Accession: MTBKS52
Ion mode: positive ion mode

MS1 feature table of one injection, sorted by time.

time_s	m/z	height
4	115.969	9.1e0
5	135.953	8.1e0
6	118.950	1.2e1
7	145.935	2.4e1
7	143.963	1.9e1
7	158.008	1.5e1
11	128.957	3.6e1
11	111.030	8.9e0
11	139.025	8.1e0
14	117.939	2.3e1
14	118.945	1.2e1
14	154.971	8.1e0
16	128.957	3.7e1
17	143.962	2.0e1
19	142.969	1.0e1
19	114.972	1.6e1
19	139.975	1.3e1
19	106.992	8.3e0
21	128.955	4.1e1
21	159.965	1.2e1
23	158.005	1.6e1
25	159.971	8.1e0
27	128.952	3.3e1
28	158.010	1.5e1
28	142.966	1.6e1
30	241.894	8.1e0
31	102.017	8.8e0
32	117.938	2.0e1
32	186.962	2.7e1
33	114.972	1.3e1
33	112.961	1.1e1
34	186.955	2.1e1
36	107.955	1.4e1
36	241.888	1.3e1
36	102.014	1.0e1
37	158.010	1.2e1
37	139.031	8.5e0
38	186.962	3.0e1
39	135.949	1.4e1
39	117.935	1.8e1
39	118.945	1.5e1
40	145.932	2.4e1
41	146.167	3.6e1
42	149.962	1.8e1
42	296.947	4.4e1
42	526.907	4.2e1
42	527.883	3.7e1
42	525.907	3.4e1
42	105.006	3.0e1
42	497.910	2.1e1
42	297.948	1.8e1
42	113.016	1.5e1
42	110.267	1.4e1
42	102.025	1.1e1
42	681.830	1.0e1
43	411.931	3.9e1
43	133.001	3.0e1
43	215.917	2.7e1
43	116.989	2.6e1
43	613.873	2.1e1
43	898.797	9.1e0
43	263.937	3.7e1
43	130.022	2.5e1
43	222.912	2.4e1
43	232.931	1.9e1
44	123.045	3.1e1
44	117.949	2.6e1
44	151.956	1.5e1
44	124.042	9.1e0
44	105.966	2.0e1
47	866.596	3.7e1
47	1243.421	3.6e1
47	1093.463	4.4e1
48	1337.363	3.4e1
50	408.806	3.8e1
50	116.037	3.7e1
51	109.029	1.1e1
52	531.875	2.2e1
52	203.058	3.5e1
52	305.972	1.7e1
52	294.845	1.4e1
52	130.973	1.0e1
52	220.041	9.1e0
53	285.018	2.9e1
53	249.042	2.8e1
53	467.890	1.1e1
53	692.826	1.0e1
53	202.954	2.7e1
53	163.064	1.8e1
53	277.037	1.4e1
54	159.054	3.9e1
54	446.748	1.8e1
55	193.074	4.8e1
55	264.025	4.8e1
55	265.021	4.4e1
55	161.096	4.3e1
56	115.041	3.0e1
56	351.074	2.7e1
56	1227.365	3.8e1
56	1081.272	2.2e1
